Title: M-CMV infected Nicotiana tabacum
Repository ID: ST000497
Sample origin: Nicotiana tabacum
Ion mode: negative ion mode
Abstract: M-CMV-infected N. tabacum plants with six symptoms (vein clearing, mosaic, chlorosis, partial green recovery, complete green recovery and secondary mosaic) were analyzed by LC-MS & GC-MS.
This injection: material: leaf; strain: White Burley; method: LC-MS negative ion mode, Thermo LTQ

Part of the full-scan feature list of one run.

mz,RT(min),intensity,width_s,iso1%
521.2,2.52,3.4e3,2,28
388.7,2.52,8.3e2,7,-
322.3,2.52,7.0e2,4,-
90.2,2.52,2.2e3,8,-
356.1,2.52,1.8e3,2,-
415.5,2.52,9.2e2,4,-
389.1,2.53,1.8e3,3,-
416.1,2.53,1.5e3,3,-
391.0,2.53,1.0e3,3,-
275.1,2.53,9.7e2,6,-
259.0,2.53,8.7e2,12,-
353.9,2.53,7.7e2,3,-
615.2,2.53,6.9e2,4,39
344.2,2.54,3.6e3,2,31
86.4,2.54,1.3e3,5,-
343.2,2.54,8.3e2,3,-
393.1,2.55,1.4e3,3,-
567.3,2.55,1.2e3,4,-
432.3,2.55,8.6e2,8,-
361.2,2.56,1.9e3,3,-
433.3,2.56,1.7e3,2,-
397.1,2.56,1.7e3,3,32
261.2,2.56,1.3e3,5,-
110.1,2.56,6.1e2,32,-
431.4,2.56,6.1e2,5,-
125.1,2.57,4.4e3,2,-
365.3,2.57,1.8e3,2,-
714.3,2.57,1.2e3,2,53
789.5,2.57,7.0e2,4,-
357.3,2.57,1.9e3,3,31
262.0,2.57,1.2e3,2,-
285.1,2.57,1.1e3,2,28
570.7,2.57,6.6e2,4,-
686.4,2.57,6.0e2,3,55
499.3,2.58,1.7e3,2,51
353.1,2.58,1.3e3,2,-
273.0,2.58,6.7e2,6,-
489.2,2.58,6.6e2,3,-
160.2,2.59,1.2e3,7,-
324.1,2.59,5.6e2,4,-
405.2,2.60,3.6e3,2,33
403.2,2.60,2.5e3,2,-
803.4,2.60,1.1e3,3,55
816.4,2.60,8.1e2,3,77
86.4,2.61,1.7e3,4,-
404.5,2.61,1.3e3,4,-
214.1,2.62,2.0e3,3,-
250.3,2.62,1.9e3,3,-
567.2,2.62,1.4e3,5,44
830.3,2.62,1.8e3,2,40
429.1,2.62,6.8e2,7,-
473.1,2.62,6.5e2,3,-
351.2,2.63,1.3e3,3,-
263.1,2.63,1.1e3,3,-
299.2,2.63,1.1e3,2,-
311.0,2.64,4.5e3,2,-
342.2,2.64,2.0e3,2,-
517.0,2.64,1.2e3,7,54
391.0,2.64,1.1e3,3,-
418.1,2.64,8.5e2,2,-
439.0,2.64,8.0e2,6,41
363.1,2.64,7.2e2,9,-
319.3,2.64,6.9e2,3,-
309.2,2.64,6.3e2,6,-
420.9,2.64,6.2e2,3,-
476.5,2.64,6.1e2,3,-
401.2,2.65,1.3e3,6,19
329.2,2.65,1.1e3,2,-
435.3,2.65,8.6e2,8,-
788.1,2.65,7.7e2,2,-
539.2,2.66,8.8e2,3,44
331.2,2.66,8.5e2,3,-
497.1,2.66,8.0e2,4,-
258.3,2.66,7.0e2,7,-
365.0,2.67,3.1e3,2,22
236.3,2.67,1.8e3,3,-
448.6,2.67,6.3e2,8,-
337.3,2.67,9.0e2,3,-
337.9,2.68,3.0e3,2,-
341.1,2.68,1.5e3,2,-
407.1,2.68,1.0e3,3,-
483.3,2.68,6.8e2,9,-
563.1,2.68,6.4e2,3,-
431.2,2.69,3.8e3,2,31
465.3,2.69,1.7e3,2,-
191.0,2.70,3.0e3,4,-
619.0,2.70,2.6e3,2,37
836.3,2.70,6.9e2,3,-
235.1,2.71,4.1e3,2,-
271.2,2.71,1.1e3,2,-
261.1,2.72,4.2e3,2,-
415.1,2.72,2.5e3,3,31
305.1,2.72,1.6e3,2,-
495.2,2.72,9.8e2,3,52
475.2,2.72,8.4e2,3,-
365.4,2.72,1.1e3,3,-
345.2,2.72,9.4e2,3,38
706.2,2.72,7.1e2,5,-
250.9,2.73,1.7e3,14,-
160.2,2.73,1.0e3,4,-
417.3,2.73,1.0e3,6,-
352.3,2.73,7.8e2,4,-
175.1,2.74,3.2e3,2,-
757.3,2.74,8.5e2,3,64
355.2,2.74,6.8e2,2,-
755.3,2.74,6.7e2,4,49
525.8,2.74,5.9e2,3,-
427.3,2.75,8.3e2,2,-
471.0,2.76,2.2e3,1,-
351.3,2.76,1.0e3,3,-
350.3,2.76,5.7e2,3,-
347.1,2.77,2.0e3,2,27
586.4,2.77,8.7e2,3,-
457.3,2.77,6.8e2,5,-
581.2,2.77,6.0e2,5,-
683.2,2.77,3.9e3,3,40
501.0,2.77,3.8e3,2,-
670.2,2.77,3.5e3,2,39
224.1,2.77,3.2e3,4,-
510.4,2.77,1.5e3,3,54
303.2,2.77,1.1e3,2,-
682.6,2.77,9.1e2,5,-
548.2,2.77,8.7e2,4,-
428.3,2.77,7.4e2,2,-
837.2,2.77,6.5e2,4,65
367.2,2.78,1.6e3,6,-
494.4,2.78,1.3e3,3,-
388.4,2.78,6.5e2,8,-
820.5,2.78,6.4e2,3,-
788.0,2.78,6.4e2,5,-
561.3,2.78,6.2e2,9,-
289.1,2.78,5.7e2,4,-
441.0,2.79,3.2e3,1,33
549.2,2.79,1.6e3,3,37
477.2,2.79,7.4e2,4,-
690.4,2.79,6.0e2,11,-
394.5,2.80,6.7e2,4,-
885.3,2.80,6.5e2,5,-
547.2,2.81,8.4e2,2,-
539.1,2.81,6.4e2,4,-
515.2,2.82,2.2e3,2,27
329.0,2.82,1.8e3,2,-
293.1,2.82,1.5e3,3,-
696.4,2.82,9.0e2,3,-
723.3,2.82,7.6e2,4,-
503.2,2.82,7.6e2,5,-
360.2,2.82,6.4e2,4,-
190.2,2.82,6.3e2,12,-
393.1,2.82,6.0e2,3,-
222.3,2.82,1.4e3,6,-
106.1,2.82,7.8e2,17,-
536.8,2.83,4.1e3,3,-
425.1,2.83,1.0e3,6,-
507.3,2.84,5.9e2,3,-
390.2,2.84,5.7e2,10,-
247.2,2.85,1.4e3,2,-
371.2,2.85,6.9e2,6,-
372.6,2.85,6.7e2,4,-
314.4,2.85,6.4e2,10,-
472.6,2.86,3.8e3,3,-
303.1,2.86,2.9e3,2,18
263.1,2.86,2.0e3,3,-
479.3,2.86,1.1e3,3,-
448.5,2.86,7.2e2,4,-
248.2,2.86,7.1e2,3,-
473.0,2.87,3.5e3,3,-
435.2,2.87,3.0e3,2,19
701.4,2.87,2.1e3,3,44
387.3,2.87,1.8e3,2,-
514.3,2.87,1.2e3,3,45
442.3,2.87,7.3e2,11,-
274.8,2.87,7.1e2,5,-
326.2,2.87,5.9e2,8,-
819.0,2.87,5.0e3,2,32
670.2,2.87,2.9e3,2,33
793.4,2.87,2.4e3,2,34
295.2,2.87,9.8e2,3,-
707.3,2.87,6.2e2,7,-
405.2,2.88,1.5e3,4,-
418.2,2.88,1.1e3,3,-
412.5,2.88,6.3e2,5,-
627.5,2.88,6.0e2,2,-
578.6,2.88,6.0e2,4,-
563.5,2.88,5.8e2,8,-
370.2,2.88,5.8e2,4,-
430.8,2.89,2.8e3,3,-
229.1,2.89,1.5e3,4,-
299.1,2.89,1.2e3,5,-
894.4,2.89,7.6e2,3,-
228.3,2.89,6.9e2,6,-
834.8,2.89,6.0e2,2,-
299.2,2.90,1.3e3,3,-
300.2,2.90,8.3e2,4,-
466.3,2.90,7.4e2,3,-
342.6,2.91,1.0e3,3,-
462.3,2.91,7.8e2,3,-
493.3,2.92,2.2e3,2,49
329.2,2.92,1.6e3,5,-
160.3,2.92,1.4e3,5,-
496.3,2.92,1.1e3,5,-
